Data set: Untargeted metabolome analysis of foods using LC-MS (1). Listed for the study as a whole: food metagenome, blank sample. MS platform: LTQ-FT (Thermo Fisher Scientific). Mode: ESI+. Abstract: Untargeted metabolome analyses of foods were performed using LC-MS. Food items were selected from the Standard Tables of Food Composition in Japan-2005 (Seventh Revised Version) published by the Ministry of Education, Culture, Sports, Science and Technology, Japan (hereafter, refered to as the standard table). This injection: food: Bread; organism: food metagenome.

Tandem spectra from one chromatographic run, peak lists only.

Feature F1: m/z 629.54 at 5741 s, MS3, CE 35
# 50-100%
291.3157, 345.4847, 555.9752
# 10-50%
185.0664, 200.8728, 289.0112, 307.2157, 323.3755, 453.6753, 591.8500

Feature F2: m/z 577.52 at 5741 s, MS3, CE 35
# 50-100%
239.1064, 247.2737, 265.2428, 503.6542
# 10-50%
237.2540, 462.8444

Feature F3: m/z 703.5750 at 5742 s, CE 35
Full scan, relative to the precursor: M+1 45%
# 50-100%
685.5352
# 0-10%
320.2123, 389.1934, 411.8716, 447.3612, 473.5408, 542.3350, 562.7181, 577.8751, 626.3527, 686.1810

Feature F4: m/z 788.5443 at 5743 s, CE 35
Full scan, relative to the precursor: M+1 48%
# 50-100%
603.5779

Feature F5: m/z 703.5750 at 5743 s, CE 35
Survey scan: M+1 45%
# 50-100%
685.5132
# 10-50%
686.5358
# 0-10%
357.2362, 391.1599, 425.2949, 447.0193, 520.4533, 562.4818, 563.5502, 568.0477, 618.1766, 626.2769

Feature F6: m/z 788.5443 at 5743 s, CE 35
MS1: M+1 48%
# 50-100%
603.5626, 604.5462
# 0-10%
350.6550, 505.2427, 508.3763, 690.7714, 771.3392

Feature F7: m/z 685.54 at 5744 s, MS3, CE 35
# 50-100%
502.3871, 626.4703
# 0-10%
264.4308, 309.0080, 534.5786

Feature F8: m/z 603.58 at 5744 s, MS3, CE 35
# 50-100%
265.3198
# 10-50%
245.1954, 247.4376, 263.1870, 267.1495, 319.2819, 321.3636, 335.4719, 341.1935, 529.5272
# 0-10%
171.2296, 199.2890, 225.6957, 259.0663, 261.3540, 301.4872, 307.6425, 323.2770, 356.9501, 389.7458, 431.8002, 511.6138

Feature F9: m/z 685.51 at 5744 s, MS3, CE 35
# 50-100%
626.2681
# 10-50%
502.6616, 583.0036
# 0-10%
501.7400

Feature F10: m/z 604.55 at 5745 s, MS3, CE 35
# 50-100%
264.3053, 319.4041, 340.6412
# 10-50%
216.2391, 265.6599, 320.4610, 342.3251, 530.6325, 585.8211
# 0-10%
323.4601

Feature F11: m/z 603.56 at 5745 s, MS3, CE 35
# 50-100%
265.4594, 529.4974
# 10-50%
203.0274, 523.7696

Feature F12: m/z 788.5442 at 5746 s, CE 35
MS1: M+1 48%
# 50-100%
603.4921
# 0-10%
690.5109

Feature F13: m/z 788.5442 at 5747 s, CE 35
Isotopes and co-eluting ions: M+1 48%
# 50-100%
604.6242
# 10-50%
603.6094
# 0-10%
522.5626, 707.7827

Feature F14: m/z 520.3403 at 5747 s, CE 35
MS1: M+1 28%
# 50-100%
502.4182
# 10-50%
184.0320

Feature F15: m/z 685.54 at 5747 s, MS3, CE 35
# 50-100%
626.4127
# 10-50%
236.1188
# 0-10%
264.5322, 278.7023, 443.9293, 502.7123, 585.4366

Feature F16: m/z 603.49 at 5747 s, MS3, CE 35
# 50-100%
265.3966, 319.2921
# 10-50%
172.8950, 189.1906, 213.4131, 245.3341, 247.3435, 249.4756, 263.2646, 266.9600, 301.4041, 321.4268, 341.4373, 529.5941, 547.5911
# 0-10%
206.7582, 285.1505, 447.8704, 493.6895, 506.1967, 511.5413, 589.5916

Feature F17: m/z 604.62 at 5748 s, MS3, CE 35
# 50-100%
266.0426, 530.8201
# 10-50%
175.2075, 177.9690, 193.0742, 203.4544, 247.2162, 263.2294, 265.0280, 267.2480, 268.1613, 320.4010, 321.3109, 324.7010, 471.2207, 548.5571

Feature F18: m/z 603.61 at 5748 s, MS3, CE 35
# 50-100%
177.0982, 251.2245, 511.5235
# 10-50%
385.5042, 524.9800, 529.3901, 595.4120

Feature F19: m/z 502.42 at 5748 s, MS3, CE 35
# 50-100%
443.3820
# 10-50%
280.3772
# 0-10%
222.0595, 245.2231

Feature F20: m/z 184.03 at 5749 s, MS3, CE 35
# 50-100%
86.0276
# 10-50%
103.9878, 125.0680, 166.2122
# 0-10%
59.8738

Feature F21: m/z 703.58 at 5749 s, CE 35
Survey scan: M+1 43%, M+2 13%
# 50-100%
685.5177
# 10-50%
626.5361
# 0-10%
272.9883, 277.1144, 321.3400, 364.2432, 503.4639, 511.3983, 561.3401, 578.8956, 585.6286, 642.3491

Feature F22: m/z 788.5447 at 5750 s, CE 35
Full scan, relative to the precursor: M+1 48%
# 50-100%
604.5510
# 10-50%
603.6572
# 0-10%
333.2673, 522.9418, 609.9547, 772.5323

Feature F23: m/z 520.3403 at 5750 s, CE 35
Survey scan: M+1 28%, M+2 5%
# 50-100%
502.4827
# 10-50%
184.0074
# 0-10%
463.8144

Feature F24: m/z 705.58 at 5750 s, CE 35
# 50-100%
563.6383, 686.5712, 687.5250
# 10-50%
283.7548, 543.4574, 564.6971, 616.7079, 647.7135
# 0-10%
250.2969, 363.1621, 397.1288, 520.6530, 521.2720, 529.0755, 601.3795, 627.4967

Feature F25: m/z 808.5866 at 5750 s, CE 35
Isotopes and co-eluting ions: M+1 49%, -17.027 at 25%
# 50-100%
699.3870, 713.2210, 745.7795, 790.3270
# 10-50%
337.3765, 416.8092, 461.3220, 496.7047, 525.5377, 526.6304, 546.4027, 622.6091, 748.5803, 757.3706, 761.8672, 772.8261
# 0-10%
762.6526

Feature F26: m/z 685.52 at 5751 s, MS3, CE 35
# 50-100%
502.4930, 626.4151
# 0-10%
264.4258, 533.7380

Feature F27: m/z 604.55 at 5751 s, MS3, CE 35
# 50-100%
247.3329, 265.2609, 286.2325, 319.2939, 320.9421
# 10-50%
177.1999, 187.3799, 201.4799, 246.0543, 258.2224, 263.4409, 267.2467, 285.3337, 336.4837, 388.6719, 512.6476, 548.6407
# 0-10%
249.2075, 264.1902, 338.3744, 341.2805, 400.7589

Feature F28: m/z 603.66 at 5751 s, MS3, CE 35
# 50-100%
265.1976, 325.0300
# 10-50%
243.3924, 263.6388, 268.4410, 284.9018, 319.5960, 480.3594, 548.7754, 579.0045

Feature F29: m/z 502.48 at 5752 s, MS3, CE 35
# 50-100%
443.3302
# 0-10%
162.9298, 175.0753, 187.1271, 264.1996, 280.2366, 289.4636, 301.2183, 307.1323, 319.5818

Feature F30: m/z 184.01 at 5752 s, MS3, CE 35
# 50-100%
86.0548
# 10-50%
124.4558, 125.1266

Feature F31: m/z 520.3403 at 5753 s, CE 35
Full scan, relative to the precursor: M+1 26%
# 50-100%
502.4085
# 10-50%
184.0422

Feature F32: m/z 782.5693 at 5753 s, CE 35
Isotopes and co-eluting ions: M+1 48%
# 50-100%
357.3756, 496.5570, 499.9508, 526.4480, 600.4800, 621.2138, 635.9072
# 10-50%
262.0789, 276.0610, 423.2376, 430.1883, 454.7350, 479.6745, 500.7572, 505.4092, 522.0181, 524.2571, 527.5756, 570.5176, 585.3831, 695.0150, 764.6309

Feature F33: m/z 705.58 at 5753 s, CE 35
# 50-100%
686.5343
# 10-50%
563.5502, 564.5742, 687.5430
# 0-10%
249.0217, 281.8861, 291.3358, 295.1555, 308.2716, 353.3373, 378.1862, 391.3879, 453.1534, 495.2796, 519.0872, 541.3347, 593.4665, 617.6736, 627.3472, 659.6437, 661.2430, 662.0887

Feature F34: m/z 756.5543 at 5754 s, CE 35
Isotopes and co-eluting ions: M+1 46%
# 50-100%
518.3030, 678.8049
# 10-50%
347.1646, 365.3857, 415.4686, 458.3290, 498.3484, 499.3162, 500.3259, 504.6013, 522.4762, 566.5565, 612.5167, 614.4977, 615.6044, 632.3071, 656.6292, 671.8262, 697.9547, 701.6647, 705.3091, 738.3725

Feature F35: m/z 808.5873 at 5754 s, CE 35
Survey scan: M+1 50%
# 50-100%
393.9609, 549.2346, 552.5047
# 10-50%
262.1342, 269.3234, 386.7072, 391.1115, 463.3494, 502.4750, 544.4833, 555.8806, 559.8565, 565.0214, 625.5722, 731.6230, 748.4876, 750.8423, 763.4824, 772.5403, 773.4025

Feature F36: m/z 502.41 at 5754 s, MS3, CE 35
# 50-100%
443.3316
# 0-10%
162.6469, 280.2942, 307.3938

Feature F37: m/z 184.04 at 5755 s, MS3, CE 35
# 50-100%
85.9964
# 10-50%
125.0485
# 0-10%
60.0258

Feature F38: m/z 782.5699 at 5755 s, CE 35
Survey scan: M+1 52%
# 50-100%
262.0642, 504.5670, 518.6148, 527.0403, 544.7418, 721.2740, 723.0383
# 10-50%
264.0541, 295.3484, 395.4387, 443.4351, 484.6959, 510.1369, 567.6094, 725.8450, 750.7309, 765.7290

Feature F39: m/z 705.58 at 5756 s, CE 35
# 50-100%
686.5991, 687.5160
# 10-50%
410.1028, 449.3603, 465.2135, 564.7788, 620.7272, 660.4531, 685.4201
# 0-10%
563.9030, 626.2807, 630.5978, 670.2458

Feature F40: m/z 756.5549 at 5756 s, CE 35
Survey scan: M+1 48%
# 50-100%
614.6105, 658.1501
# 10-50%
284.7038, 334.3094, 377.4434, 393.1763, 453.8168, 478.5828, 523.6872, 527.0234, 571.4187, 593.5255, 613.8871, 615.5242, 643.2000, 658.8791, 689.3986, 703.4896, 713.1678, 720.4908, 738.3202, 739.1551

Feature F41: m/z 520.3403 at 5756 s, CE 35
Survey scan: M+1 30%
# 50-100%
502.8791
# 10-50%
184.1098, 184.8683
# 0-10%
332.1940, 461.2968, 485.3779

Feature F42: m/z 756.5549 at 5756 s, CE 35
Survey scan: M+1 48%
# 50-100%
496.5556, 529.2121, 739.7584
# 10-50%
236.0117, 494.4948, 502.6839, 535.8605, 545.3683, 597.7049, 599.7214, 612.7864, 613.5655, 616.6364, 669.3745, 690.4555, 721.6472

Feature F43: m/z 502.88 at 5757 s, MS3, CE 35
# 50-100%
443.2901
# 10-50%
444.2945
# 0-10%
163.0416, 165.3540, 175.0229, 190.3099, 256.2559, 257.2494, 263.7179, 264.4304, 280.2563, 281.0322, 302.0908, 307.0658, 308.0621, 390.3026, 485.5092

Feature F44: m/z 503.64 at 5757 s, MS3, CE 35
# 50-100%
444.2639
# 10-50%
443.4372
# 0-10%
162.9728, 181.2701, 213.4295, 263.0433, 264.4238, 278.1600, 280.6654, 308.4431

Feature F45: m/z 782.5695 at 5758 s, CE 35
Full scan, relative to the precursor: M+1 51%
# 50-100%
444.6966, 502.8251, 526.3450
# 10-50%
262.1475, 263.2469, 479.5187, 490.0742, 500.4272, 504.5435, 544.2280, 600.2550, 638.6595, 676.7949, 724.5949, 725.7354, 764.6015

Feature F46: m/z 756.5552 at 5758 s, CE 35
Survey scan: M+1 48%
# 50-100%
478.4766, 496.5855, 614.0516, 620.5749, 655.4839, 689.7047, 697.3353, 738.2624
# 10-50%
392.6882, 423.1812, 494.4619, 500.7124, 518.5275, 575.1740, 600.6663, 614.6812, 615.5831, 649.3405, 667.0134, 689.0905, 739.0936

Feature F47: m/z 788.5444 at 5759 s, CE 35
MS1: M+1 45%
# 50-100%
605.6000
# 10-50%
603.5275, 604.5147, 772.5862
# 0-10%
339.1632, 363.4439, 381.3360, 428.3666, 474.3291, 488.5836, 506.6110, 507.8375, 643.4307, 649.4158, 655.4548, 660.5751, 663.3972, 669.5539, 692.8683, 756.5637, 771.9033, 773.2375

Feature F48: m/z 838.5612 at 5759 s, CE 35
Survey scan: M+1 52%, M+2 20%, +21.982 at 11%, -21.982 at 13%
# 50-100%
653.5583
# 0-10%
405.3384, 490.3359, 500.6118, 526.1599, 676.5424

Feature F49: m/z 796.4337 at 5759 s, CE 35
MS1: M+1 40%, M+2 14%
# 50-100%
761.2817
# 10-50%
643.3010
# 0-10%
413.2675, 505.2083, 569.6186, 655.6972, 660.9550, 664.2681, 743.3767, 762.0706, 777.5274, 778.7885

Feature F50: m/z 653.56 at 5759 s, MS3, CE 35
# 50-100%
341.5060, 600.1163
# 10-50%
277.3790, 295.4926, 640.7460

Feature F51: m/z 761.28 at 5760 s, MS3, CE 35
# 50-100%
643.4940, 743.3662
# 10-50%
387.2643, 405.1267, 413.3809, 561.3073, 569.6136, 587.5817
# 0-10%
229.8298, 275.0561, 313.5155, 331.1888, 431.2499, 449.2392, 469.6934, 508.4074, 525.9783, 543.3257, 577.6267, 682.5065

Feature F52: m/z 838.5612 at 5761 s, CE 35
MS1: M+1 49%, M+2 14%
# 50-100%
653.4538
# 0-10%
360.1284, 419.1011, 696.9173, 740.5701, 820.4169

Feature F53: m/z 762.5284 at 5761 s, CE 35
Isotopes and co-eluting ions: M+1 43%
# 50-100%
577.6020
# 0-10%
360.0764, 368.9368, 385.0862, 387.1418, 406.1307, 419.3892, 465.2358, 569.3501, 576.9850, 588.2515, 620.4439, 644.2914, 688.0292, 727.7352, 744.1228, 744.8871

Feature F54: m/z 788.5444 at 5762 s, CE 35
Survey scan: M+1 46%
# 50-100%
604.6058, 605.6318
# 10-50%
603.5015
# 0-10%
292.1002, 295.2209, 331.2327, 340.9645, 399.3542, 437.3796, 484.9476, 487.5036, 509.3797, 527.3319, 578.4242, 627.6165, 649.8315, 654.4165, 659.5663, 672.1552, 691.4341, 772.7028, 773.5364

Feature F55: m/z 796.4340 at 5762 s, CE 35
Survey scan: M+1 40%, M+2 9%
# 50-100%
761.3032
# 10-50%
743.4705
# 0-10%
505.2527, 521.2993, 643.3688, 655.5912, 661.1234, 742.8525, 777.5344, 778.4243, 779.3080

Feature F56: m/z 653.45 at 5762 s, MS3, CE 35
# 50-100%
173.1036, 188.8601, 327.4358, 338.4238
# 10-50%
263.2411

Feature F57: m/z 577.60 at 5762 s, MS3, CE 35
# 50-100%
238.8569

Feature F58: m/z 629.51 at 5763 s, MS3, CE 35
# 50-100%
207.0434, 210.9078, 233.3818, 271.1919, 289.3792, 325.3283
# 10-50%
221.1244, 266.6662, 267.2859, 345.1984, 482.2631, 555.8851, 587.1370

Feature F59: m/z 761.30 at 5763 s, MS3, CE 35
# 50-100%
743.3893
# 10-50%
275.2477, 331.1875, 387.3063, 462.0303, 643.3659
# 0-10%
230.7365, 268.0690, 312.9768, 413.4396, 431.0372, 469.4578, 505.4278, 543.7281, 569.0525, 569.7407, 587.3373, 661.6255

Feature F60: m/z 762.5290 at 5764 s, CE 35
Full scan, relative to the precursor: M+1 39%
# 50-100%
577.5978
# 0-10%
314.3536, 413.4573, 480.0612, 505.2739, 513.1371, 588.4916, 590.6092, 597.8696, 643.4584, 644.3774, 662.0634, 664.4423, 703.5782, 727.0165, 744.3114

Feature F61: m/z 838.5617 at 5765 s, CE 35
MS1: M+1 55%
# 50-100%
653.5668
# 0-10%
311.3268, 335.3020, 341.2551, 526.1437, 572.4631, 617.8749, 651.6245, 654.2509

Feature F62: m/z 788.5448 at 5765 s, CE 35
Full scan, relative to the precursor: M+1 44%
# 50-100%
605.5794
# 10-50%
603.6689, 604.6647
# 0-10%
314.9274, 342.0307, 350.4191, 365.2885, 441.3868, 466.1198, 521.1953, 524.1694, 527.8082, 602.9745, 632.4227, 669.3099, 692.0303, 697.1381, 744.2205, 746.7250, 773.4141

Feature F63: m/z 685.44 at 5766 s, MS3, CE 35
# 50-100%
502.6387, 626.4215
# 10-50%
182.3723
# 0-10%
516.3547, 627.0619, 629.6254
